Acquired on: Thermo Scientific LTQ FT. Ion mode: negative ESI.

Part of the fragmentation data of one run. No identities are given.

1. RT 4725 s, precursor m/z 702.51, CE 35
267.20 100
255.30 28
452.25 17
683.62 13
685.60 11
684.53 11
268.30 9
447.27 8
686.51 6
448.27 4
256.24 4
702.40 3
687.38 3
464.08 2

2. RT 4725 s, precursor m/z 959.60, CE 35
913.23 100
912.60 14
635.03 4
656.96 2

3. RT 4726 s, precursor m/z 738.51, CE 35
279.30 100
280.23 17
476.09 9
477.25 3
668.77 3

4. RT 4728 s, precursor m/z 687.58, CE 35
641.50 100
642.60 20

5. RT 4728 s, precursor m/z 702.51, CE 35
267.16 100
255.26 29
268.29 17
452.25 14
683.40 12
684.53 10
686.56 10
685.47 10
702.58 6
447.34 5
687.61 4
448.23 4
256.22 3
700.70 3

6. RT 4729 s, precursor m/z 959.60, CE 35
913.12 100
635.11 4
657.20 3

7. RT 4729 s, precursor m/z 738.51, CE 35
279.14 100
280.21 16
476.17 16
477.25 4
272.14 4
458.18 2
669.01 2

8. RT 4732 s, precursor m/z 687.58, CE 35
641.50 100
642.53 20

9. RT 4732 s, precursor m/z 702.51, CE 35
267.15 100
255.12 29
452.12 17
683.55 14
268.17 13
685.50 10
686.43 10
684.58 9
447.17 8
448.28 7
702.56 6
256.13 4
453.22 3
687.41 3

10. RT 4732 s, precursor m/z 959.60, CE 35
913.19 100
635.19 5
657.14 4

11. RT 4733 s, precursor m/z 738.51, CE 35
279.13 100
476.11 17
280.34 13
476.91 4

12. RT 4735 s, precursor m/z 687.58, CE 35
641.53 100
642.53 15
